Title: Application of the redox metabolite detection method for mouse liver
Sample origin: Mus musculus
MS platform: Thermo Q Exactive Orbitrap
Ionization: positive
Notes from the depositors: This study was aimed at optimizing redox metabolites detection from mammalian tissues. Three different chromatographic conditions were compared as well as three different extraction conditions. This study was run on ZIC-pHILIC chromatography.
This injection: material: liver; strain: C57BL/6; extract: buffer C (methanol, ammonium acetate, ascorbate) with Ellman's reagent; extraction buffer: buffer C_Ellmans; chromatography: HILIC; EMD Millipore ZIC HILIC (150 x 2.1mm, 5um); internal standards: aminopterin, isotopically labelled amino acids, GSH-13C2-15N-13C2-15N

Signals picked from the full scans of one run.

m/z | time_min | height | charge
193.082 | 8.64 | 2.0e5 | -
233.149 | 8.64 | 2.0e5 | -
234.133 | 8.64 | 1.3e5 | -
342.131 | 8.64 | 1.2e5 | -
496.340 | 8.64 | 1.1e5 | -
338.182 | 8.64 | 1.1e5 | -
415.093 | 8.64 | 8.5e4 | -
406.100 | 8.64 | 8.5e4 | -
551.115 | 8.64 | 7.5e4 | -
159.076 | 8.64 | 7.0e4 | -
544.174 | 8.64 | 6.1e4 | -
328.151 | 8.64 | 6.1e4 | -
301.074 | 8.64 | 5.3e4 | -
209.077 | 8.64 | 3.6e4 | -
407.096 | 8.67 | 2.6e5 | 1
125.076 | 8.67 | 1.7e5 | -
82.052 | 8.67 | 1.5e5 | -
567.091 | 8.67 | 1.5e5 | -
269.116 | 8.67 | 1.5e5 | -
145.050 | 8.67 | 1.2e5 | -
399.098 | 8.67 | 1.0e5 | -
543.117 | 8.67 | 7.6e4 | -
297.111 | 8.67 | 7.3e4 | -
195.102 | 8.67 | 6.6e4 | -
488.178 | 8.67 | 6.0e4 | -
292.121 | 8.67 | 5.7e4 | -
303.155 | 8.67 | 5.1e4 | -
215.158 | 8.67 | 4.7e4 | -
333.069 | 8.69 | 1.8e5 | -
208.073 | 8.69 | 7.6e4 | -
408.054 | 8.69 | 5.6e4 | -
423.070 | 8.69 | 5.4e4 | -
214.091 | 8.72 | 1.2e5 | -
294.109 | 8.72 | 1.1e5 | -
389.104 | 8.72 | 7.8e4 | -
175.073 | 8.72 | 7.0e4 | -
425.287 | 8.72 | 4.9e4 | -
181.090 | 8.72 | 4.5e4 | -
112.087 | 8.74 | 2.2e5 | -
687.146 | 8.74 | 1.1e5 | -
551.096 | 8.74 | 1.0e5 | -
414.177 | 8.74 | 9.4e4 | -
377.050 | 8.74 | 9.2e4 | -
387.150 | 8.74 | 9.2e4 | -
786.599 | 8.74 | 8.1e4 | -
402.141 | 8.74 | 7.5e4 | -
255.018 | 8.74 | 6.9e4 | -
252.144 | 8.74 | 6.6e4 | -
158.996 | 8.74 | 4.8e4 | -
142.086 | 8.74 | 4.7e4 | -
339.059 | 8.74 | 4.6e4 | -
219.018 | 8.74 | 4.6e4 | -
128.071 | 8.74 | 4.4e4 | -
107.070 | 8.74 | 3.9e4 | -
250.188 | 8.74 | 3.7e4 | -
318.129 | 8.76 | 1.5e5 | -
209.033 | 8.76 | 1.3e5 | -
165.051 | 8.76 | 1.1e5 | -
328.090 | 8.76 | 1.1e5 | -
215.103 | 8.76 | 1.0e5 | -
74.014 | 8.76 | 9.3e4 | -
370.122 | 8.76 | 8.5e4 | -
268.104 | 8.76 | 7.2e4 | -
421.322 | 8.76 | 6.3e4 | -
544.075 | 8.76 | 6.1e4 | -
703.111 | 8.76 | 5.6e4 | -
380.337 | 8.76 | 5.2e4 | -
178.059 | 8.79 | 2.8e5 | -
369.061 | 8.79 | 1.7e5 | -
161.092 | 8.79 | 1.6e5 | -
665.165 | 8.79 | 1.4e5 | -
388.173 | 8.79 | 1.2e5 | -
140.002 | 8.79 | 1.2e5 | -
127.039 | 8.79 | 7.9e4 | -
74.013 | 8.79 | 7.1e4 | -
167.154 | 8.79 | 6.7e4 | -
98.975 | 8.79 | 5.7e4 | -
98.071 | 8.79 | 5.0e4 | -
535.119 | 8.79 | 4.3e4 | -
401.214 | 8.81 | 2.9e5 | 1
82.052 | 8.81 | 2.4e5 | -
292.139 | 8.81 | 1.7e5 | -
253.023 | 8.81 | 1.6e5 | -
251.123 | 8.81 | 1.5e5 | -
111.055 | 8.81 | 1.5e5 | -
95.060 | 8.81 | 1.4e5 | -
333.569 | 8.81 | 1.2e5 | -
164.085 | 8.81 | 1.1e5 | -
288.060 | 8.81 | 1.1e5 | -
106.086 | 8.81 | 8.2e4 | -
198.124 | 8.81 | 7.4e4 | -
124.024 | 8.81 | 5.9e4 | -
83.060 | 8.84 | 1.9e5 | -
111.068 | 8.84 | 1.3e5 | -
219.995 | 8.84 | 1.2e5 | -
93.045 | 8.84 | 9.9e4 | -
81.045 | 8.84 | 8.9e4 | -
114.055 | 8.84 | 8.6e4 | -
154.134 | 8.84 | 8.0e4 | -
268.129 | 8.84 | 6.2e4 | -
